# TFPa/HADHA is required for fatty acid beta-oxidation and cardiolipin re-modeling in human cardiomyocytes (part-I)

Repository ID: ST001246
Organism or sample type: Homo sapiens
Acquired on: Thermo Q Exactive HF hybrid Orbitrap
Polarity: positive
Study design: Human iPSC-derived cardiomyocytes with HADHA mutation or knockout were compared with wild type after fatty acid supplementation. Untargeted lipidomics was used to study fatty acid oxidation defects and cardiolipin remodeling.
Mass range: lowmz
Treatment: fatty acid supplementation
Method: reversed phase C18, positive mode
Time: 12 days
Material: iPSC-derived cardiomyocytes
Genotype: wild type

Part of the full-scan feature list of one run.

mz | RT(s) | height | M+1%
188.631 | 257 | 2.7e5 | -
748.549 | 257 | 2.2e5 | 60
875.652 | 257 | 1.9e5 | -
188.636 | 257 | 1.8e5 | -
547.519 | 258 | 2.2e6 | 39
776.519 | 258 | 1.1e6 | 40
365.305 | 258 | 2.9e5 | -
726.504 | 258 | 1.7e5 | 56
279.145 | 259 | 2.0e5 | -
156.113 | 259 | 1.2e6 | -
206.089 | 259 | 7.9e5 | -
214.074 | 259 | 4.3e5 | -
259.147 | 259 | 2.3e5 | -
448.350 | 259 | 2.0e5 | -
121.028 | 259 | 1.9e5 | -
879.496 | 259 | 1.8e5 | -
196.159 | 259 | 1.7e5 | -
236.167 | 259 | 9.3e5 | 13
929.513 | 259 | 6.3e5 | 55
857.515 | 259 | 5.4e5 | 50
200.074 | 259 | 4.8e5 | -
258.097 | 259 | 2.6e5 | -
923.498 | 259 | 1.7e5 | -
214.071 | 260 | 2.5e5 | -
930.605 | 260 | 2.4e5 | 67
575.503 | 260 | 1.6e6 | 43
774.565 | 260 | 9.3e5 | 38
835.533 | 260 | 5.9e5 | 34
214.105 | 260 | 3.5e5 | -
711.541 | 260 | 2.5e5 | -
493.408 | 260 | 2.2e5 | -
703.573 | 260 | 2.2e5 | 43
445.367 | 260 | 1.7e5 | 39
788.558 | 260 | 1.7e5 | -
721.586 | 261 | 1.3e6 | 52
852.559 | 261 | 1.2e6 | 54
816.575 | 261 | 9.0e5 | 46
363.289 | 261 | 5.6e5 | -
821.531 | 261 | 4.3e5 | -
799.548 | 261 | 3.4e5 | 50
895.000 | 261 | 1.8e5 | -
785.515 | 261 | 1.7e5 | -
844.605 | 261 | 1.7e5 | -
845.529 | 261 | 1.7e5 | 34
131.162 | 261 | 1.8e6 | -
182.631 | 261 | 3.6e5 | -
840.574 | 261 | 3.1e5 | 48
182.636 | 261 | 2.3e5 | -
752.520 | 262 | 1.6e6 | 48
747.601 | 262 | 5.7e5 | 51
164.136 | 262 | 3.4e5 | -
784.512 | 262 | 3.1e5 | -
323.197 | 262 | 2.5e5 | -
822.533 | 262 | 2.3e5 | -
492.404 | 263 | 5.6e5 | -
559.520 | 263 | 3.5e5 | 48
716.229 | 263 | 5.0e5 | 63
130.164 | 263 | 1.8e5 | -
436.342 | 264 | 1.4e6 | 31
302.144 | 264 | 7.5e5 | -
338.233 | 264 | 2.9e5 | 31
198.177 | 264 | 2.5e5 | -
225.209 | 264 | 2.0e5 | -
216.923 | 264 | 1.8e5 | -
878.575 | 265 | 1.4e6 | 45
478.389 | 265 | 1.3e6 | -
601.519 | 265 | 1.3e6 | 50
883.531 | 265 | 8.1e5 | 58
861.548 | 265 | 4.8e5 | 52
905.513 | 265 | 3.9e5 | 50
371.240 | 265 | 2.4e5 | -
279.145 | 265 | 2.0e5 | -
914.347 | 265 | 1.9e5 | -
760.513 | 265 | 5.6e5 | 48
856.585 | 265 | 5.3e5 | 54
414.269 | 265 | 4.0e5 | -
810.527 | 265 | 3.4e5 | 53
692.522 | 265 | 2.8e5 | 37
928.591 | 265 | 2.1e5 | 66
651.535 | 265 | 1.8e5 | -
195.123 | 266 | 2.4e5 | -
130.164 | 266 | 1.9e5 | -
531.408 | 266 | 1.7e5 | 32
435.322 | 267 | 2.3e5 | -
211.194 | 267 | 2.1e5 | -
568.577 | 267 | 2.1e5 | 26
741.552 | 267 | 1.4e6 | 43
413.266 | 267 | 1.3e6 | -
481.473 | 267 | 6.4e5 | 34
367.267 | 267 | 6.0e5 | -
130.161 | 267 | 3.8e5 | -
125.107 | 267 | 3.1e5 | -
464.373 | 267 | 2.3e5 | -
664.528 | 268 | 1.5e6 | 42
317.115 | 268 | 2.9e5 | -
860.495 | 268 | 1.8e5 | 70
802.536 | 268 | 1.6e6 | 52
836.494 | 268 | 2.2e5 | 65
138.091 | 268 | 2.1e5 | -
886.509 | 269 | 3.9e5 | 66
804.044 | 269 | 2.2e5 | -
829.051 | 269 | 2.1e5 | -
201.890 | 269 | 1.7e5 | -
201.639 | 269 | 3.7e5 | 15
786.528 | 269 | 3.6e5 | 56
201.645 | 269 | 2.3e5 | -
844.523 | 269 | 1.7e5 | 38
778.536 | 270 | 2.2e6 | 43
738.507 | 270 | 3.9e5 | 44
900.602 | 270 | 2.3e5 | 65
189.135 | 270 | 2.3e5 | -
283.274 | 270 | 2.1e5 | -
380.279 | 270 | 1.4e6 | -
352.248 | 270 | 4.9e5 | 25
124.087 | 270 | 3.7e5 | -
764.544 | 270 | 3.5e5 | 41
575.503 | 271 | 2.7e5 | 49
198.177 | 271 | 2.5e5 | -
214.071 | 271 | 2.2e5 | -
832.585 | 271 | 1.3e6 | 45
766.559 | 271 | 1.0e6 | 46
842.590 | 271 | 8.2e5 | 51
771.515 | 271 | 7.6e5 | 46
749.533 | 271 | 7.0e5 | 49
847.547 | 271 | 4.9e5 | 37
793.496 | 271 | 3.1e5 | 57
825.564 | 271 | 2.6e5 | 48
190.050 | 271 | 1.8e5 | -
1046.660 | 271 | 1.2e6 | 57
313.274 | 271 | 1.1e6 | 20
1024.678 | 271 | 8.4e5 | 58
479.392 | 271 | 3.9e5 | -
389.305 | 271 | 2.9e5 | 36
381.283 | 272 | 3.4e5 | -
445.367 | 272 | 2.5e5 | -
158.154 | 272 | 1.7e5 | -
385.346 | 272 | 1.7e5 | -
845.555 | 272 | 2.2e5 | 63
810.601 | 272 | 1.9e5 | 54
690.544 | 272 | 1.8e5 | -
585.524 | 272 | 1.8e5 | -
904.591 | 273 | 8.1e5 | -
627.535 | 273 | 6.8e5 | 57
1181.752 | 273 | 5.8e5 | 72
909.547 | 273 | 4.6e5 | 46
887.564 | 273 | 2.3e5 | -
840.621 | 273 | 1.9e5 | -
214.080 | 273 | 7.6e5 | -
850.251 | 274 | 5.8e5 | 76
862.510 | 274 | 5.3e5 | 49
805.052 | 274 | 4.5e5 | 13
573.536 | 274 | 4.4e5 | 50
826.607 | 274 | 2.7e5 | 64
226.217 | 274 | 1.9e5 | -
447.383 | 274 | 2.0e6 | 34
768.554 | 274 | 1.7e6 | 52
195.639 | 274 | 7.2e5 | -
132.138 | 274 | 5.1e5 | -
195.645 | 274 | 4.4e5 | 20
195.890 | 274 | 3.6e5 | -
872.538 | 274 | 2.7e5 | 55
714.543 | 274 | 2.1e5 | 29
195.895 | 274 | 2.0e5 | -
819.513 | 275 | 4.2e5 | 79
797.529 | 275 | 1.6e6 | 48
718.538 | 275 | 3.8e5 | -
195.157 | 275 | 3.1e5 | -
788.625 | 275 | 2.4e5 | -
740.560 | 276 | 5.2e5 | 58
752.521 | 276 | 2.5e5 | -
871.570 | 276 | 4.0e5 | 55
727.562 | 277 | 1.6e6 | 26
704.505 | 277 | 1.5e6 | -
1076.842 | 277 | 1.0e6 | -
176.397 | 277 | 3.7e5 | -
688.528 | 277 | 2.2e5 | -
181.386 | 277 | 1.7e5 | -
709.748 | 277 | 3.0e5 | -
158.023 | 277 | 1.7e5 | -
343.286 | 277 | 3.1e5 | -
125.000 | 278 | 9.3e5 | -
723.050 | 278 | 3.7e5 | -
704.650 | 278 | 1.6e6 | -
176.146 | 278 | 1.5e6 | -
176.392 | 278 | 5.9e5 | -
1066.349 | 278 | 4.8e5 | -
189.135 | 278 | 4.7e5 | -
601.519 | 278 | 4.0e5 | -
703.916 | 278 | 3.6e5 | -
189.140 | 278 | 2.3e5 | -
189.386 | 278 | 1.9e5 | -
214.101 | 279 | 7.4e5 | -
1077.342 | 279 | 1.4e6 | 39
1077.841 | 279 | 8.1e5 | 67
135.084 | 279 | 5.1e5 | -
233.112 | 279 | 3.8e5 | -
304.211 | 279 | 3.4e5 | -
722.549 | 279 | 3.0e5 | -
337.274 | 279 | 2.9e5 | -
167.034 | 279 | 2.3e5 | -
